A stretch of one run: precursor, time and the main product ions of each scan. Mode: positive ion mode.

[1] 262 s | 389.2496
131.006:12
143.950:13
149.023:13
154.954:11
170.988:15
180.071:13
190.071:12
199.849:11
204.974:12
211.009:11
223.044:22
223.998:12
240.026:13
243.959:16
257.069:10
260.947:10
313.200:13
322.011:10
331.201:12
375.185:14
387.287:11
389.249:100

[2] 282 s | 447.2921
158.063:10
172.964:9
182.961:15
202.107:10
206.857:10
226.947:10
237.032:13
245.091:11
253.107:12
253.955:11
259.981:14
264.947:10
278.971:11
318.841:10
322.011:9
327.179:9
330.062:15
331.207:10
331.239:11
333.205:13
341.232:11
447.292:100

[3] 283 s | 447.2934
109.012:13
140.996:11
143.038:11
150.940:14
151.011:11
151.028:11
185.993:12
214.960:16
235.941:13
268.965:15
280.201:13
282.983:12
292.944:11
293.169:13
295.033:11
297.946:11
322.132:12
358.111:12
385.143:11
401.169:10
436.196:11
447.293:100

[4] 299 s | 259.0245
82.980:16
98.977:24
98.996:15
112.992:23
119.000:12
125.143:16
125.987:16
131.002:100
132.008:13
133.008:18
133.971:17
136.976:12
149.012:5
158.931:14
158.964:7
166.975:10
167.034:13
185.029:14
197.124:9
205.039:12

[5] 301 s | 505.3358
102.061:13
129.097:8
131.001:8
149.017:9
173.889:8
218.954:11
255.157:8
279.180:8
289.974:11
301.145:8
310.137:10
318.103:9
332.954:10
341.225:8
345.912:10
372.894:9
380.154:8
385.198:8
415.271:10
433.286:8
464.247:10
505.335:100

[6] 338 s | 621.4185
116.982:10
129.104:17
157.083:15
164.980:12
246.107:12
248.981:13
259.142:11
300.974:13
341.772:12
369.819:10
419.027:10
440.525:12
448.480:11
453.034:12
477.994:10
490.126:14
526.035:11
539.581:13
557.956:12
565.982:19
568.031:11
621.417:100

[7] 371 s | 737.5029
126.054:10
151.001:11
164.980:9
173.135:11
176.132:12
260.954:12
263.071:9
266.062:9
296.970:10
300.912:10
369.032:11
431.927:10
442.957:11
489.489:11
498.902:9
517.933:10
566.043:11
571.881:9
612.373:9
636.976:9
638.055:12
737.503:100

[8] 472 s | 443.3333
100.116:9
117.968:7
138.028:7
147.113:6
158.909:7
164.932:8
178.905:7
192.960:8
219.016:8
252.026:6
288.953:7
305.217:9
311.296:10
325.237:4
360.243:11
367.886:6
371.184:8
399.232:7
405.000:7
437.866:5
443.334:100

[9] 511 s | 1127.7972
146.934:7
159.021:10
176.066:6
210.054:6
316.095:6
338.011:7
338.377:9
355.152:8
398.021:8
445.310:8
459.325:6
460.945:7
465.356:100
466.357:42
466.430:7
467.359:17
517.945:6
564.921:6
713.429:6
762.072:7
1039.423:7
1112.511:6

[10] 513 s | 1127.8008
280.850:7
299.255:6
311.254:5
318.372:9
349.867:8
363.154:8
394.721:6
412.722:8
443.356:7
457.329:8
465.354:100
466.365:31
467.125:5
467.368:10
547.477:5
602.787:7
685.429:6
686.445:6
696.943:7
751.305:6
893.631:7
928.709:7

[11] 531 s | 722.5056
131.046:6
178.021:7
315.121:8
342.794:6
353.271:9
385.046:6
386.979:6
457.185:8
496.274:7
496.329:6
540.287:6
579.870:7
584.816:7
591.368:6
607.386:17
663.526:6
683.044:7
685.434:100
685.603:7
686.439:27
703.478:6
708.337:6

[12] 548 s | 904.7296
171.147:13
206.131:15
242.131:12
242.286:100
244.292:11
247.162:13
250.955:15
259.078:11
458.181:15
461.275:11
481.394:14
488.719:14
549.634:13
551.358:14
577.355:13
606.615:15
663.453:13
683.725:12
685.428:15
686.441:12
703.457:11
866.300:11

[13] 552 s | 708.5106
171.915:15
173.127:13
244.115:16
322.011:15
392.209:15
411.032:13
414.922:14
495.266:45
497.267:13
506.581:15
551.331:100
552.331:21
607.393:77
607.465:21
608.393:54
609.399:19
663.449:72
664.457:32
665.461:17
665.518:15
706.516:17
708.517:13

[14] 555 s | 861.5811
157.122:12
184.073:17
184.886:12
194.130:14
197.091:16
198.085:12
198.161:12
199.130:100
201.076:13
217.108:14
220.870:14
242.103:12
274.961:11
294.051:11
364.254:11
386.760:11
463.874:12
685.428:54
686.434:24
687.448:15
735.981:15
858.611:11

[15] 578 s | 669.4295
87.045:30
88.048:14
90.057:13
132.102:14
166.090:14
195.142:12
200.121:19
214.142:16
227.129:13
229.146:13
256.153:12
258.183:12
331.194:13
342.773:15
343.141:14
359.202:13
380.263:13
415.231:13
591.277:13
666.618:12
667.193:12
669.431:100

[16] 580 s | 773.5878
111.057:10
112.057:12
175.131:14
219.173:17
220.180:12
241.077:11
271.154:11
284.808:13
313.194:15
346.807:12
376.859:12
441.059:11
491.152:12
492.144:12
509.343:22
511.340:12
604.365:10
663.455:11
691.869:11
771.443:14
771.802:13
773.583:100

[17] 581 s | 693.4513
132.105:11
145.087:11
190.898:14
191.117:11
310.301:11
329.236:11
387.202:11
398.311:10
429.306:11
439.211:13
475.367:13
505.367:23
549.367:12
549.423:11
607.388:15
611.029:14
644.941:11
677.568:12
689.762:13
691.418:14
691.466:13
693.451:100

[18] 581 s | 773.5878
87.044:13
121.067:13
131.033:11
163.112:13
186.129:18
196.126:11
203.122:13
219.179:19
244.161:12
258.167:11
290.221:12
315.989:12
329.243:12
342.772:11
426.748:11
505.346:11
659.469:11
659.527:11
670.431:12
673.951:12
771.508:14
773.586:100

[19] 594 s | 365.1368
90.978:61
95.085:100
153.890:58
156.025:70
161.013:62
183.183:34
184.171:45
184.883:38
218.875:60
265.080:46
298.839:60
306.221:56
324.338:52
346.163:33
349.314:46
362.295:63
363.318:34

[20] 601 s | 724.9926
86.099:29
87.044:59
115.071:26
150.094:22
157.115:25
176.131:23
177.123:22
200.120:50
201.133:21
203.129:54
231.159:20
261.167:32
284.698:21
287.185:25
319.219:40
387.750:21
424.726:20
555.934:21
559.206:22
685.432:100
686.445:65
687.442:28

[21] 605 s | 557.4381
86.100:9
103.945:12
109.097:10
162.052:12
169.078:9
174.127:9
190.977:10
216.128:10
230.091:14
246.852:9
252.971:10
284.814:11
286.811:9
343.774:12
371.150:12
515.330:9
544.380:11
550.813:9
553.415:9
554.430:10
555.282:12
557.442:100

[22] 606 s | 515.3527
80.947:13
124.084:16
179.991:12
181.951:13
184.884:13
200.955:12
210.048:11
214.031:16
215.039:13
282.822:18
283.261:21
316.191:12
336.792:14
364.793:13
374.096:13
381.799:11
408.781:11
469.321:15
471.306:13
474.085:13
513.414:100
515.354:61

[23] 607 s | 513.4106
86.100:10
87.046:13
125.083:8
151.079:8
160.885:8
168.177:10
185.887:9
205.085:8
240.855:8
243.072:8
256.268:9
257.272:10
263.074:8
283.260:9
307.150:14
318.791:13
426.801:8
449.018:8
465.515:8
469.375:10
510.377:10
513.413:100

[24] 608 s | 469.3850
120.971:7
146.022:8
162.906:7
176.066:11
182.910:7
184.886:15
214.031:9
242.849:7
267.724:7
284.811:18
287.171:10
311.079:7
336.697:8
336.894:9
337.157:8
371.226:7
427.298:7
428.215:7
445.948:11
465.356:8
466.515:11
469.384:100

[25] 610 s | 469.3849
95.054:13
97.065:13
106.013:8
130.156:11
172.113:13
173.820:9
176.066:12
184.889:20
200.862:8
226.223:10
242.954:9
243.215:8
254.249:11
270.239:23
285.288:22
355.079:16
425.242:9
427.224:9
436.769:8
466.386:11
467.245:13
469.384:100

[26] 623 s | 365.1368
124.120:39
158.957:44
162.052:44
183.191:100
184.173:39
236.033:45
279.246:34
284.091:47
284.295:56
305.074:31
305.224:35
327.305:56
347.744:30
349.321:79

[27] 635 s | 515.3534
176.073:11
181.953:12
213.116:16
236.992:12
242.285:11
245.152:10
285.103:9
318.786:11
319.792:9
327.171:12
370.245:13
375.092:12
381.802:14
392.992:11
423.386:10
428.264:10
469.391:9
470.352:9
504.679:12
513.380:10
513.424:18
515.354:100

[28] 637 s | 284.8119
47.967:33
108.079:20
140.140:32
146.061:42
158.060:14
174.061:21
175.061:29
186.056:100
186.077:19
188.068:22
195.183:17
200.071:44
200.924:16
203.088:19
216.153:27
228.095:20
283.136:22
283.219:29

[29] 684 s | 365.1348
90.977:93
161.011:54
162.050:63
168.152:69
184.168:37
184.888:80
199.131:73
232.140:45
241.124:72
284.296:45
338.740:80
345.295:66
349.326:100
361.695:79

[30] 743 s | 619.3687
96.922:17
117.983:12
166.136:13
176.069:11
184.886:16
190.030:14
204.966:14
216.929:17
221.145:13
226.959:12
227.949:13
232.907:14
252.870:11
345.195:12
359.154:11
534.293:14
573.355:14
576.372:16
591.417:14
616.582:16
617.486:11
619.377:100

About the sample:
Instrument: maXis
Run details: run type: blank
Dataset: CF Strains Todd Hewitt Agar
